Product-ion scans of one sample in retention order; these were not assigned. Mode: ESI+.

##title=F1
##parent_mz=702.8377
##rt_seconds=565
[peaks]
1. 158.9662=17
2. 226.9532=100
3. 227.9606=13
4. 249.1148=13
5. 254.8930=11
6. 294.9393=21
7. 311.1367=13
8. 336.9432=12
9. 345.8824=13
10. 362.9252=38
11. 363.9464=15
12. 364.9287=13
13. 387.1593=15
14. 433.3684=13
15. 446.7903=11
16. 451.2393=11
17. 465.1992=14
18. 480.8500=15
19. 500.7955=12
20. 583.4567=11
21. 592.8634=16
22. 637.4377=11

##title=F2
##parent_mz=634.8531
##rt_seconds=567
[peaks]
1. 158.9674=13
2. 180.0586=12
3. 200.9604=11
4. 221.1880=11
5. 226.9521=100
6. 227.9648=12
7. 272.9177=12
8. 275.0820=11
9. 280.1154=13
10. 292.9189=14
11. 293.9074=16
12. 296.8798=15
13. 308.9642=15
14. 310.9333=11
15. 362.9217=23
16. 430.9030=13
17. 447.3587=13
18. 461.3999=11
19. 473.4384=12
20. 533.2922=11
21. 599.3817=14
22. 632.2883=12

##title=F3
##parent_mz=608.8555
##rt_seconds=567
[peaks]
1. 107.9641=14
2. 135.0035=9
3. 200.9531=100
4. 201.9488=10
5. 223.0625=13
6. 226.9568=20
7. 249.1118=10
8. 266.9928=10
9. 268.9606=16
10. 310.9263=26
11. 334.2018=12
12. 336.9291=29
13. 338.9446=12
14. 473.7849=10
15. 504.2622=9
16. 546.4615=11
17. 547.3271=13
18. 569.2055=10
19. 573.8395=16
20. 576.3690=9
21. 605.4610=10
22. 606.3673=9

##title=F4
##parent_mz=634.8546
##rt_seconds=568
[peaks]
1. 150.1320=10
2. 158.9638=12
3. 207.1287=6
4. 221.7624=7
5. 225.1150=10
6. 226.9514=100
7. 227.9484=6
8. 230.9330=9
9. 243.9433=10
10. 266.8918=7
11. 278.9008=8
12. 294.9388=7
13. 319.2203=6
14. 320.8616=7
15. 393.2921=8
16. 427.8881=6
17. 430.8407=9
18. 451.8694=7
19. 512.8203=8
20. 524.8646=7
21. 631.4897=9
22. 632.4030=8

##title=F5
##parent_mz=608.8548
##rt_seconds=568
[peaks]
1. 158.9629=11
2. 173.0748=13
3. 200.9524=33
4. 226.9600=11
5. 247.9978=9
6. 249.1587=12
7. 251.1133=15
8. 253.1452=9
9. 270.9780=11
10. 319.9141=10
11. 336.9239=100
12. 337.9291=9
13. 338.8564=10
14. 362.9999=10
15. 404.9170=30
16. 406.9659=12
17. 409.0925=11
18. 509.3289=11
19. 569.1862=9
20. 605.4188=13
21. 605.5096=10
22. 606.0729=14

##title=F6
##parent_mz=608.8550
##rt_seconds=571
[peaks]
1. 135.0059=8
2. 158.9638=26
3. 173.0802=10
4. 200.9539=100
5. 221.1170=13
6. 226.9582=21
7. 249.1684=18
8. 270.9815=15
9. 294.9511=12
10. 312.3141=8
11. 336.9360=24
12. 363.9261=9
13. 380.9546=12
14. 407.1591=11
15. 454.8148=11
16. 468.8510=9
17. 514.8914=8
18. 526.2383=8
19. 534.2120=10
20. 552.3579=15
21. 605.5592=10
22. 607.3383=8

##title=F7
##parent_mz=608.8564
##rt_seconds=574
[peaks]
1. 132.9864=17
2. 135.0058=15
3. 153.0510=15
4. 158.9643=19
5. 184.2027=15
6. 200.9532=100
7. 203.0674=14
8. 233.0397=17
9. 249.1707=14
10. 249.1755=21
11. 250.1367=22
12. 255.2299=18
13. 270.9783=18
14. 309.2441=15
15. 336.9237=35
16. 337.8572=18
17. 354.8412=17
18. 445.1934=20
19. 542.1063=17
20. 547.3782=15
21. 577.3535=20
22. 606.4260=16

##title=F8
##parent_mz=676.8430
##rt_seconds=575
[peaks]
1. 158.9665=17
2. 200.9595=24
3. 226.9547=30
4. 242.9307=13
5. 279.1596=17
6. 296.9992=15
7. 336.9280=75
8. 337.9258=17
9. 362.9576=15
10. 379.2425=16
11. 392.2857=15
12. 404.9134=100
13. 406.8288=14
14. 406.9613=14
15. 472.8957=57
16. 480.8842=13
17. 541.8597=13
18. 542.8932=19
19. 559.2864=14
20. 566.8784=15
21. 582.8887=13
22. 617.5018=16

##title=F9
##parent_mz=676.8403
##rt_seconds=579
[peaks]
1. 107.9639=15
2. 129.9900=13
3. 158.9628=14
4. 200.9512=100
5. 226.9477=24
6. 230.9872=13
7. 242.9401=16
8. 268.9406=26
9. 270.9755=25
10. 319.2200=13
11. 324.1923=12
12. 336.9289=39
13. 404.9121=13
14. 430.9023=13
15. 463.3377=15
16. 472.9052=12
17. 508.8345=13
18. 529.8821=13
19. 544.8660=13
20. 573.8195=15
21. 673.5074=14
22. 674.4805=29

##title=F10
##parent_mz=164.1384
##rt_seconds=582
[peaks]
1. 93.0695=10
2. 106.0652=8
3. 107.0726=14
4. 108.0822=5
5. 117.0522=9
6. 117.0716=10
7. 120.0842=33
8. 121.0874=8
9. 122.0877=8
10. 123.9861=8
11. 134.0971=51
12. 135.1051=100
13. 136.1065=29
14. 137.1128=8
15. 147.0858=6
16. 148.1135=20
17. 149.1229=19
18. 150.1240=19
19. 152.1908=6
20. 156.8116=6
21. 162.1252=10

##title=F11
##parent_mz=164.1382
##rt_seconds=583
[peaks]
1. 94.0710=12
2. 107.0788=17
3. 120.0818=34
4. 120.0994=20
5. 134.0960=100
6. 134.8399=20
7. 135.1059=97
8. 136.1093=28
9. 136.1673=7
10. 137.1048=12
11. 146.0934=24
12. 148.1143=38
13. 149.1187=17
14. 150.1210=8

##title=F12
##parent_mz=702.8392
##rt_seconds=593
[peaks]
1. 90.9809=6
2. 158.9638=12
3. 200.9513=9
4. 226.9532=100
5. 227.9547=7
6. 231.1360=6
7. 234.9061=6
8. 265.9610=8
9. 269.1404=7
10. 294.9411=12
11. 307.2180=7
12. 309.2830=7
13. 345.9348=7
14. 359.2263=6
15. 362.9263=48
16. 388.9829=7
17. 419.2997=7
18. 430.9195=18
19. 434.8971=9
20. 498.9100=6
21. 518.8825=7
22. 596.3730=6

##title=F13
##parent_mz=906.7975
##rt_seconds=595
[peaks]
1. 158.9656=45
2. 175.9594=14
3. 201.9577=15
4. 226.9532=57
5. 294.9341=13
6. 301.8976=13
7. 347.1947=16
8. 362.9277=46
9. 430.9176=100
10. 431.9127=13
11. 437.1812=13
12. 496.8498=17
13. 498.9070=43
14. 502.8476=14
15. 566.8907=46
16. 566.9267=19
17. 598.8402=18
18. 634.3330=14
19. 707.9125=18
20. 718.8447=13
21. 765.0097=16
22. 812.8479=20

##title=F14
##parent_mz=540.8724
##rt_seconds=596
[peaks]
1. 129.9873=18
2. 135.0089=13
3. 147.9925=9
4. 158.9624=10
5. 174.9526=7
6. 184.8847=8
7. 200.9550=100
8. 201.9607=7
9. 238.9348=11
10. 253.1367=9
11. 267.0652=10
12. 268.9591=12
13. 291.2022=13
14. 297.1689=8
15. 336.9371=8
16. 354.7749=8
17. 451.3425=7
18. 467.3152=7
19. 472.2585=11
20. 497.2674=8
21. 508.7741=16
22. 533.6663=8

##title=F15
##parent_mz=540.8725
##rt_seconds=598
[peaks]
1. 129.9872=12
2. 136.0094=10
3. 158.0228=12
4. 158.9657=14
5. 184.8982=11
6. 200.9515=100
7. 202.9943=13
8. 204.0903=10
9. 224.8800=11
10. 226.9533=10
11. 253.0259=13
12. 265.9703=11
13. 267.1042=10
14. 289.0531=11
15. 294.9533=13
16. 379.9192=14
17. 402.3316=10
18. 437.2648=16
19. 441.2732=10
20. 471.2383=16
21. 498.0754=15
22. 538.3198=11

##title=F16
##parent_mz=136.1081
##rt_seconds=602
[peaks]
1. 91.0522=4
2. 94.0653=4
3. 103.0540=8
4. 104.0504=4
5. 105.0614=4
6. 106.0660=15
7. 107.0848=3
8. 117.0691=3
9. 118.0671=6
10. 119.0744=4
11. 120.0816=61
12. 121.0890=100
13. 122.0904=14
14. 124.0797=3
15. 134.0971=22
16. 136.1113=23

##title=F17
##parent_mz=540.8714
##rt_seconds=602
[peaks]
1. 129.9936=12
2. 135.0070=16
3. 173.0774=16
4. 197.9777=14
5. 198.9562=13
6. 200.9546=100
7. 200.9911=15
8. 201.9570=13
9. 226.9528=32
10. 249.9068=13
11. 265.9400=16
12. 265.9692=20
13. 269.8618=14
14. 270.8861=15
15. 301.2158=14
16. 310.9225=13
17. 339.1421=14
18. 439.2711=14
19. 466.8874=12
20. 508.2648=15
21. 539.3199=12
22. 540.8740=17

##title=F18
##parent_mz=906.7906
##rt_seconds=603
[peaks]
1. 151.0708=16
2. 158.9696=24
3. 181.0858=19
4. 216.9203=22
5. 226.9528=100
6. 227.9551=18
7. 242.9160=16
8. 243.9221=20
9. 259.1132=19
10. 294.9422=21
11. 362.9308=74
12. 369.2112=17
13. 379.9845=15
14. 407.9550=16
15. 430.9142=82
16. 431.9211=31
17. 498.9007=77
18. 566.8912=32
19. 634.8821=27
20. 689.0773=17
21. 838.8227=15
22. 846.0199=21

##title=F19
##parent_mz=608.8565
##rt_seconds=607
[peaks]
1. 123.1188=10
2. 129.9869=11
3. 158.9660=11
4. 162.9460=12
5. 177.0881=10
6. 200.9547=100
7. 226.9515=31
8. 227.9578=10
9. 264.2003=10
10. 266.9669=10
11. 268.9475=10
12. 294.9319=9
13. 312.8841=11
14. 336.9214=28
15. 398.8651=11
16. 435.2740=10
17. 450.7832=12
18. 458.4295=11
19. 568.3370=10
20. 576.4168=12
21. 576.9186=10
22. 606.4390=12

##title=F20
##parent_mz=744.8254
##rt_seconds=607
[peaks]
1. 122.9554=21
2. 158.9658=39
3. 179.0719=24
4. 200.9555=65
5. 200.9912=18
6. 205.0404=19
7. 226.9507=47
8. 265.9591=43
9. 268.9498=22
10. 268.9714=22
11. 336.9269=100
12. 338.9373=41
13. 404.9127=31
14. 406.8418=18
15. 420.9146=22
16. 434.8947=19
17. 471.1203=18
18. 566.7914=18
19. 566.9051=18
20. 634.8582=19
21. 663.7620=19
22. 731.7241=24

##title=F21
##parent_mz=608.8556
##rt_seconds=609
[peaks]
1. 135.0107=18
2. 200.9527=94
3. 242.1352=16
4. 242.9286=16
5. 243.9378=15
6. 261.2171=14
7. 268.9439=24
8. 270.9807=13
9. 320.8625=16
10. 336.9275=100
11. 337.0098=18
12. 352.8915=16
13. 362.9312=18
14. 375.9532=23
15. 404.9122=24
16. 411.8839=20
17. 472.9312=30
18. 481.7507=13
19. 529.7742=19
20. 576.3845=15
21. 577.8905=15
22. 593.4999=16

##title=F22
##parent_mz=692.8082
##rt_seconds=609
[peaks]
1. 158.9667=39
2. 181.1208=15
3. 198.9653=17
4. 200.9538=21
5. 200.9747=14
6. 216.9249=36
7. 218.9182=29
8. 226.9509=100
9. 243.9440=14
10. 249.1562=18
11. 249.1814=14
12. 265.0847=16
13. 309.2903=14
14. 336.9233=17
15. 352.9041=25
16. 376.2619=15
17. 380.9591=16
18. 440.8673=14
19. 472.9113=23
20. 488.8530=15
21. 544.8588=14
22. 674.7811=14

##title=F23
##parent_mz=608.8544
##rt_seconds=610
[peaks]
1. 124.0502=9
2. 129.9898=10
3. 132.9855=10
4. 133.9880=8
5. 135.0013=18
6. 147.0036=9
7. 158.9619=9
8. 197.9752=9
9. 200.9538=100
10. 201.9564=15
11. 204.9379=12
12. 226.9506=14
13. 237.1593=10
14. 243.9467=9
15. 265.9671=11
16. 270.9857=9
17. 283.2619=10
18. 320.8584=16
19. 336.9315=40
20. 471.3494=10
21. 514.8914=9
22. 606.4114=13

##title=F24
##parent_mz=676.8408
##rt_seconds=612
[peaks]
1. 107.0867=9
2. 129.9843=7
3. 135.0009=9
4. 150.9724=10
5. 158.9654=8
6. 193.0909=8
7. 200.9538=100
8. 226.9536=19
9. 233.1851=11
10. 265.9630=10
11. 268.9422=14
12. 270.9790=12
13. 280.9114=8
14. 313.2037=10
15. 336.9227=31
16. 404.9112=9
17. 494.4904=8
18. 609.3688=8
19. 610.7352=8
20. 610.8238=9
21. 642.4358=11
22. 667.3235=9

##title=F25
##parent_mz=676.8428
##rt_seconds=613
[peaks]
1. 129.9866=14
2. 158.9628=30
3. 198.0532=14
4. 200.9533=100
5. 226.9516=39
6. 243.0238=14
7. 250.1489=14
8. 265.9609=33
9. 268.9464=15
10. 294.9381=17
11. 319.2163=13
12. 327.1443=13
13. 333.9429=14
14. 336.9300=73
15. 398.1570=15
16. 399.3571=14
17. 404.9103=13
18. 410.8286=16
19. 426.8343=13
20. 430.9145=15
21. 480.9322=16
22. 499.9088=14

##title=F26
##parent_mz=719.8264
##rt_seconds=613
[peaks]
1. 90.9749=19
2. 158.9642=46
3. 177.0903=17
4. 218.9144=20
5. 226.9525=100
6. 242.9276=32
7. 279.1563=20
8. 294.9494=21
9. 301.1775=18
10. 311.9308=33
11. 327.2163=18
12. 336.9299=19
13. 351.0195=17
14. 362.9268=38
15. 378.9312=37
16. 404.9244=17
17. 410.0344=18
18. 446.8931=21
19. 582.9031=18
20. 599.8609=20
21. 693.8187=17
22. 716.5934=22

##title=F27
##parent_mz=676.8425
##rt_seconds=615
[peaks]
1. 150.1254=17
2. 158.9594=19
3. 200.9471=48
4. 226.9508=33
5. 243.9436=16
6. 265.9615=50
7. 270.9913=18
8. 333.9509=18
9. 336.9277=100
10. 375.9409=18
11. 401.9463=16
12. 404.9112=39
13. 406.9583=21
14. 430.9172=27
15. 431.9406=16
16. 472.9059=53
17. 473.9106=18
18. 503.3689=18
19. 540.3425=17
20. 541.8934=17
21. 566.8783=19
22. 670.1866=17

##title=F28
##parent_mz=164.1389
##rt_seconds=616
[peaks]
1. 91.0528=6
2. 103.0661=6
3. 106.0681=8
4. 120.0803=38
5. 121.0876=13
6. 122.0873=9
7. 132.0780=8
8. 134.0961=62
9. 135.1040=100
10. 135.1398=8
11. 136.1079=19
12. 146.0950=21
13. 147.1071=8
14. 148.1125=14
15. 149.0833=6
16. 149.1226=29

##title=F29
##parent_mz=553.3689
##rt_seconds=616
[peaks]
1. 90.0944=17
2. 129.9776=15
3. 158.9693=17
4. 195.0984=15
5. 200.9542=17
6. 203.0955=19
7. 215.0362=22
8. 226.9539=18
9. 227.9665=16
10. 258.1151=24
11. 263.1956=42
12. 265.9594=17
13. 269.1430=21
14. 270.9810=16
15. 313.1818=100
16. 314.1917=29
17. 466.8701=21
18. 504.3687=17
19. 550.3569=16
20. 550.3989=18
21. 550.6348=43
22. 551.3493=28

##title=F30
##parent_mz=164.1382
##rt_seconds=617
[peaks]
1. 93.0673=5
2. 106.0636=13
3. 107.0745=12
4. 110.0626=7
5. 118.0487=5
6. 119.0824=6
7. 120.0815=26
8. 121.0912=13
9. 122.0939=8
10. 123.0766=6
11. 133.8911=8
12. 134.0977=52
13. 134.1307=7
14. 135.1045=100
15. 136.1051=22
16. 145.0793=6
17. 146.0758=5
18. 147.0950=8
19. 148.1129=12
20. 149.0785=6
21. 149.1229=16
22. 150.1228=14

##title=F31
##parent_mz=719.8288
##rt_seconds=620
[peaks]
1. 129.9868=18
2. 184.9814=11
3. 226.9514=100
4. 227.9589=22
5. 243.9386=21
6. 264.2326=11
7. 265.9597=12
8. 291.1944=13
9. 294.9404=18
10. 316.9843=12
11. 362.9292=16
12. 378.9248=26
13. 498.9001=11
14. 499.4381=11
15. 529.0585=13
16. 577.3056=11
17. 594.3570=15
18. 608.8788=11
19. 627.4882=13
20. 648.5804=12
21. 657.2609=14
22. 717.4953=12

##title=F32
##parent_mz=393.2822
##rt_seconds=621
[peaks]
1. 129.9868=58
2. 132.9877=89
3. 135.0058=67
4. 150.1327=77
5. 158.9593=74
6. 218.9265=83
7. 222.1835=52
8. 234.1530=59
9. 247.1367=65
10. 248.0699=89
11. 335.2176=100
12. 377.2228=58
13. 391.2071=61

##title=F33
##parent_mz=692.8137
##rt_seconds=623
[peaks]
1. 155.1016=18
2. 159.9699=18
3. 200.9488=24
4. 216.9241=34
5. 218.9151=20
6. 226.9496=100
7. 228.9598=17
8. 270.9949=17
9. 281.9073=15
10. 284.9126=15
11. 287.0834=17
12. 336.9345=24
13. 338.9341=19
14. 352.8970=15
15. 353.9250=24
16. 354.8913=16
17. 362.9369=18
18. 371.1642=15
19. 404.9283=16
20. 423.1066=18
21. 556.4024=17
22. 689.5634=17

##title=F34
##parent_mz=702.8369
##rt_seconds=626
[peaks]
1. 123.0431=6
2. 158.9642=23
3. 200.9563=5
4. 226.9513=100
5. 227.9566=11
6. 294.9407=16
7. 321.1348=5
8. 325.0159=6
9. 334.8445=5
10. 357.2353=5
11. 362.9259=34
12. 398.8789=5
13. 430.9186=14
14. 438.0856=6
15. 451.8802=5
16. 488.8628=5
17. 524.8441=5
18. 570.8715=5
19. 573.8366=6
20. 610.8320=7
21. 632.5354=5
22. 697.0995=5

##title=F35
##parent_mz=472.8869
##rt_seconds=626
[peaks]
1. 133.9850=21
2. 134.9994=17
3. 184.8832=15
4. 193.0793=13
5. 200.9527=100
6. 200.9930=19
7. 226.9568=14
8. 230.9259=13
9. 243.9454=15
10. 270.9770=21
11. 277.1408=16
12. 310.9247=14
13. 312.8754=18
14. 330.8831=18
15. 336.9344=14
16. 337.0330=17
17. 378.9199=16
18. 403.1951=17
19. 413.2594=17
20. 471.2294=14
21. 471.2716=16
22. 471.3294=25

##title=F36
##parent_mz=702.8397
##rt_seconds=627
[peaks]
1. 123.0369=4
2. 134.9964=5
3. 158.9637=29
4. 197.9889=6
5. 216.9286=5
6. 224.1336=5
7. 226.9519=100
8. 227.9557=6
9. 242.9287=5
10. 255.9392=6
11. 294.8871=8
12. 294.9424=8
13. 295.0888=7
14. 295.9434=10
15. 348.8792=5
16. 362.9283=26
17. 362.9694=5
18. 365.0159=5
19. 430.9088=18
20. 549.0925=5
21. 682.7897=5
22. 700.6176=5

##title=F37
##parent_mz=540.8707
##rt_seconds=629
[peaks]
1. 111.0779=19
2. 132.9857=13
3. 135.0041=20
4. 158.9696=15
5. 175.9566=15
6. 177.0062=13
7. 184.8898=13
8. 200.9523=100
9. 201.9608=12
10. 204.0246=11
11. 214.2583=12
12. 226.9530=28
13. 250.9594=12
14. 254.8839=18
15. 265.9550=14
16. 323.1514=12
17. 336.9210=16
18. 367.1835=11
19. 407.1475=18
20. 447.0900=12
21. 539.1688=14
22. 539.3167=13

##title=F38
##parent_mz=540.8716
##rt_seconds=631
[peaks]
1. 123.0392=16
2. 129.9891=18
3. 135.0034=28
4. 158.9656=30
5. 197.9747=21
6. 198.9731=16
7. 200.9538=100
8. 226.9498=16
9. 236.1702=14
10. 239.9470=20
11. 255.1663=14
12. 265.9660=17
13. 269.9534=14
14. 309.1670=15
15. 309.2125=15
16. 310.9261=18
17. 313.8769=15
18. 320.2452=18
19. 337.1624=13
20. 498.2734=17
21. 537.6299=17
22. 538.3362=17

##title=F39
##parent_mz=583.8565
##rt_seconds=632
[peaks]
1. 107.9692=16
2. 132.9693=18
3. 135.0034=18
4. 158.9637=14
5. 175.9563=18
6. 181.0828=18
7. 200.9544=14
8. 221.0754=16
9. 226.9542=100
10. 242.9259=17
11. 243.9480=21
12. 258.1665=15
13. 265.9693=15
14. 310.9331=20
15. 311.1262=20
16. 311.9270=16
17. 335.0499=14
18. 469.3635=17
19. 513.3431=17
20. 521.3870=14
21. 555.4908=17
22. 559.4191=14

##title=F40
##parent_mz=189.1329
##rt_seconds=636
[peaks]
1. 106.9042=13
2. 121.0894=11
3. 128.9638=15
4. 134.0968=100
5. 135.0984=15
6. 145.0848=15
7. 146.0958=14
8. 148.1113=16
9. 149.1195=35
10. 150.1284=18
11. 150.8633=5
12. 152.1027=13
13. 158.1055=17
14. 160.1120=19
15. 171.0941=13
16. 172.1018=12
17. 173.1096=16
18. 174.1270=14

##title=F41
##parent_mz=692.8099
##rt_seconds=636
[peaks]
1. 90.9773=14
2. 158.9660=20
3. 160.9711=13
4. 200.9564=18
5. 201.9552=15
6. 216.9253=24
7. 217.9450=13
8. 218.9186=14
9. 226.9521=100
10. 271.2151=12
11. 294.9359=14
12. 306.1176=15
13. 337.9317=14
14. 344.8889=12
15. 352.8959=20
16. 418.7957=14
17. 499.8940=13
18. 502.8930=14
19. 557.7988=13
20. 620.8630=12
21. 658.9484=14
22. 690.5149=14

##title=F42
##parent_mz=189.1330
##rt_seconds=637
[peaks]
1. 119.0696=23
2. 131.0738=17
3. 134.0977=100
4. 135.1003=16
5. 148.1155=27
6. 149.1205=64
7. 150.1256=26
8. 159.0934=12
9. 160.1107=17
10. 162.1519=5
11. 172.0998=14
12. 173.1051=20
13. 174.1160=14

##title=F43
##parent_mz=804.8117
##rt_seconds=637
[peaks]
1. 218.9238=16
2. 226.9521=100
3. 242.9345=21
4. 243.9510=20
5. 283.1615=20
6. 308.7301=17
7. 326.8969=18
8. 399.1276=16
9. 401.9395=30
10. 405.3060=15
11. 430.9130=25
12. 433.2860=18
13. 448.3824=17
14. 462.8690=16
15. 466.8667=16
16. 469.9334=16
17. 530.8798=17
18. 566.8838=21
19. 591.2564=16
20. 634.9537=22
21. 737.4743=15
22. 801.4989=16

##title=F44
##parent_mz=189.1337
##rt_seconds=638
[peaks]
1. 106.0662=14
2. 118.9722=9
3. 119.0742=16
4. 122.0856=14
5. 129.9578=10
6. 134.0983=100
7. 135.1027=39
8. 145.0799=11
9. 148.1088=9
10. 149.1214=61
11. 150.1260=29
12. 151.0759=4
13. 159.0995=19
14. 160.1086=18
15. 161.1099=14
16. 172.0986=12
17. 173.1095=9
18. 174.1138=16
19. 174.1314=12
20. 175.1289=13
21. 187.1293=10

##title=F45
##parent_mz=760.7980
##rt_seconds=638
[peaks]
1. 158.9630=16
2. 200.9576=19
3. 214.9671=16
4. 226.9523=100
5. 235.1262=18
6. 265.9768=19
7. 295.1550=22
8. 331.1139=19
9. 352.8933=35
10. 362.9311=22
11. 420.8876=18
12. 421.9250=20
13. 422.8803=25
14. 431.9253=18
15. 488.8686=17
16. 489.8967=19
17. 498.9017=27
18. 556.8669=20
19. 557.7561=18
20. 559.5153=19
21. 566.8925=16
22. 678.8979=17

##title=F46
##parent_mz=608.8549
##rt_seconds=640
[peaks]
1. 130.9924=11
2. 135.0112=11
3. 193.0868=12
4. 197.0979=9
5. 200.9527=100
6. 202.9608=9
7. 226.9565=58
8. 268.9359=11
9. 269.8472=9
10. 270.9861=14
11. 276.9218=8
12. 283.1259=9
13. 315.2133=9
14. 336.9332=18
15. 337.1388=9
16. 337.9432=8
17. 363.2903=9
18. 378.9082=10
19. 543.4956=9
20. 566.8937=14
21. 606.4341=13
22. 606.4832=10

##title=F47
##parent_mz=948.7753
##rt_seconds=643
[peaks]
1. 135.0027=22
2. 158.9652=19
3. 200.9508=33
4. 226.9525=100
5. 243.9358=24
6. 265.9549=26
7. 333.9452=18
8. 336.9274=21
9. 362.9257=18
10. 404.9122=26
11. 430.9062=26
12. 447.9117=19
13. 470.2323=23
14. 472.9055=70
15. 473.9250=18
16. 499.9068=21
17. 505.1265=20
18. 540.8776=39
19. 598.8792=26
20. 607.9083=18
21. 608.8839=40
22. 945.8173=18

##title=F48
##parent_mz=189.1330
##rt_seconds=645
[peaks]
1. 131.0717=13
2. 132.0853=13
3. 134.0985=100
4. 135.1009=38
5. 145.0893=17
6. 146.0979=10
7. 148.1094=30
8. 148.1279=5
9. 149.1205=80
10. 150.1378=15
11. 159.0926=12
12. 160.1095=10
13. 173.1071=71
14. 174.0978=12
15. 174.1243=24
16. 174.1451=14

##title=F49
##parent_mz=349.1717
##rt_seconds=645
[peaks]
1. 148.0044=85
2. 176.0860=34
3. 213.1063=58
4. 239.1867=81
5. 253.1078=89
6. 273.1451=58
7. 331.2148=58
8. 339.0697=89
9. 347.1760=100

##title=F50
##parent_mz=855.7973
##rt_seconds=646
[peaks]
1. 135.0025=20
2. 137.0044=18
3. 158.9615=18
4. 226.9531=100
5. 237.1167=20
6. 248.1676=21
7. 265.9601=16
8. 311.9277=26
9. 351.1290=17
10. 362.9321=27
11. 378.9096=30
12. 379.9209=25
13. 421.8998=17
14. 430.9184=25
15. 447.9054=23
16. 472.8981=17
17. 496.8584=16
18. 499.8884=17
19. 514.8785=16
20. 515.8906=18
21. 584.4006=18
22. 625.8553=19

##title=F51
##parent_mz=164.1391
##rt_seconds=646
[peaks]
1. 52.9447=7
2. 94.0762=7
3. 103.0540=6
4. 106.0679=6
5. 107.0725=15
6. 108.0840=7
7. 119.0738=6
8. 120.0820=11
9. 121.0877=7
10. 132.0783=7
11. 133.0979=8
12. 134.0970=73
13. 135.1050=100
14. 136.1083=27
15. 136.9482=6
16. 146.0952=6
17. 147.1000=9
18. 148.1132=16
19. 149.1190=21
20. 150.1197=7
21. 160.0954=7
22. 162.1315=7

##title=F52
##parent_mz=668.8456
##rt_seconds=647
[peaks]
1. 135.0081=18
2. 200.9488=15
3. 226.9537=100
4. 258.9218=13
5. 294.9468=20
6. 328.8930=13
7. 336.9234=28
8. 362.9261=29
9. 379.9101=18
10. 394.8846=14
11. 395.8889=14
12. 396.9355=21
13. 397.2131=18
14. 401.9351=19
15. 404.9149=13
16. 430.9093=27
17. 498.9579=16
18. 530.8682=21
19. 541.3095=14
20. 541.5179=14
21. 566.9026=39
22. 573.8726=15

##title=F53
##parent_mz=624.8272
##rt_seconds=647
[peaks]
1. 140.9644=13
2. 158.9660=33
3. 200.9511=59
4. 216.9254=38
5. 217.0518=11
6. 218.9170=11
7. 226.9514=100
8. 227.0062=13
9. 263.1306=22
10. 265.1489=12
11. 270.9836=13
12. 286.0587=15
13. 294.9437=24
14. 305.1803=13
15. 313.1973=15
16. 352.9016=15
17. 437.2799=17
18. 447.0302=13
19. 477.3565=13
20. 499.0424=11
21. 558.4500=13
22. 559.2827=14

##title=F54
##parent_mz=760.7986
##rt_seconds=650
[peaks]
1. 80.9758=20
2. 150.1354=19
3. 158.9636=40
4. 211.0920=21
5. 216.9264=40
6. 226.9510=100
7. 229.0111=21
8. 265.9623=21
9. 284.9093=27
10. 294.9321=19
11. 336.9260=43
12. 352.9072=40
13. 362.9270=32
14. 404.9252=29
15. 406.9550=21
16. 420.8896=20
17. 422.8694=20
18. 422.9015=26
19. 430.9099=27
20. 440.8673=18
21. 463.0909=20
22. 597.4968=19

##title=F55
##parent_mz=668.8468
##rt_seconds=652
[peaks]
1. 158.9692=13
2. 216.9231=12
3. 226.9539=100
4. 237.0797=12
5. 265.9632=12
6. 276.9371=12
7. 294.9437=26
8. 336.9217=15
9. 338.9742=16
10. 355.0327=13
11. 362.9295=23
12. 371.1984=12
13. 375.2044=14
14. 395.8899=12
15. 397.2255=12
16. 430.9191=17
17. 468.3817=14
18. 474.9296=14
19. 500.9609=13
20. 624.8295=12
21. 634.8640=17
22. 665.4553=12

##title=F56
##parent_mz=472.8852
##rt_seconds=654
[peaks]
1. 129.9868=24
2. 135.0098=16
3. 144.9302=10
4. 158.9647=38
5. 172.1094=23
6. 176.0453=12
7. 200.9525=100
8. 222.9575=17
9. 226.9452=14
10. 235.2068=15
11. 241.9726=11
12. 248.9379=14
13. 269.0050=9
14. 339.1555=10
15. 340.9428=12
16. 363.2450=13
17. 367.1203=14
18. 403.2991=15
19. 471.3422=26
20. 471.3570=14

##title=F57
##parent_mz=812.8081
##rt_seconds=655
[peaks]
1. 151.1334=15
2. 158.9653=17
3. 159.9699=16
4. 226.9540=100
5. 255.9845=14
6. 294.9441=19
7. 336.9318=16
8. 362.9301=23
9. 404.9389=16
10. 469.9415=15
11. 472.9001=22
12. 473.9157=13
13. 476.9576=14
14. 482.9044=15
15. 542.9695=14
16. 605.9176=15
17. 608.8765=16
18. 609.8462=18
19. 624.8401=17
20. 676.8685=16
21. 678.9385=13
22. 695.8804=13

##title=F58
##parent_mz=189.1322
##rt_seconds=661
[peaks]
1. 102.9509=10
2. 107.0827=9
3. 118.0704=13
4. 121.0888=13
5. 134.0981=100
6. 135.0935=17
7. 136.1029=14
8. 145.0865=12
9. 147.0926=11
10. 148.1118=12
11. 149.1203=30
12. 150.1226=12
13. 159.0972=8
14. 160.1129=24
15. 161.1142=13
16. 173.0773=9
17. 173.1035=9
18. 174.1156=10
19. 174.1200=10
20. 175.1282=8

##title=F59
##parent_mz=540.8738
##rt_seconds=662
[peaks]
1. 129.9930=12
2. 130.9986=10
3. 135.0052=13
4. 158.9594=10
5. 175.9537=10
6. 185.1142=11
7. 196.1146=11
8. 200.9532=100
9. 201.9573=16
10. 202.9937=10
11. 233.1917=15
12. 256.9626=10
13. 269.9373=10
14. 398.8769=11
15. 408.0710=10
16. 424.2406=11
17. 467.2966=11
18. 470.3301=13
19. 475.4325=12
20. 504.8210=12
21. 518.7776=9
22. 538.4382=10

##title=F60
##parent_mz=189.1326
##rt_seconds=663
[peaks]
1. 107.0746=16
2. 130.9644=28
3. 132.0851=20
4. 133.0865=15
5. 134.0979=94
6. 135.0997=18
7. 135.8906=16
8. 145.0771=15
9. 146.1001=20
10. 147.0880=12
11. 148.1116=26
12. 149.1201=100
13. 160.1106=16
14. 160.1610=10
15. 174.1238=27
16. 187.1315=27

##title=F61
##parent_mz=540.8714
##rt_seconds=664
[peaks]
1. 129.9869=16
2. 132.9901=14
3. 135.0037=23
4. 158.9642=24
5. 200.9545=100
6. 201.9551=15
7. 202.0959=16
8. 203.0249=14
9. 226.9508=15
10. 270.8929=15
11. 291.2013=12
12. 293.1403=14
13. 314.8938=11
14. 317.0411=13
15. 333.9545=13
16. 349.1994=11
17. 362.9206=19
18. 374.2103=13
19. 447.9145=12
20. 467.3697=15
21. 513.2578=16
22. 538.6183=13

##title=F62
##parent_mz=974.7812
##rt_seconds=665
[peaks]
1. 150.1275=16
2. 155.0737=17
3. 158.9690=34
4. 226.9529=100
5. 270.9709=17
6. 336.9279=22
7. 362.9279=33
8. 419.3594=22
9. 430.9177=57
10. 432.2166=20
11. 498.9085=35
12. 531.4680=17
13. 540.9011=18
14. 566.8851=57
15. 633.0677=18
16. 634.8655=23
17. 635.0270=18
18. 647.8727=19
19. 701.8384=18
20. 702.8609=39
21. 770.8339=30
22. 771.8621=17

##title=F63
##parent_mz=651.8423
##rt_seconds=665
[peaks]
1. 158.9664=19
2. 175.9639=16
3. 216.9195=20
4. 218.9231=14
5. 226.9511=100
6. 227.9542=16
7. 240.9094=20
8. 242.9229=13
9. 243.9392=25
10. 265.9591=20
11. 294.9456=26
12. 309.9963=15
13. 310.1260=13
14. 362.9155=27
15. 378.9141=23
16. 404.9403=15
17. 409.9013=13
18. 424.1248=18
19. 434.9102=14
20. 494.8622=15
21. 586.4640=14
22. 649.4242=14

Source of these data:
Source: Acropora yongei
MS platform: maXis
Material: coral tissue extract
Extract: 70% methanol
Method: C18 UPLC, positive ESI, maXis Q-TOF
Study: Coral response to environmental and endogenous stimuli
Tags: coral, bleaching, growth, ontogeny
Repository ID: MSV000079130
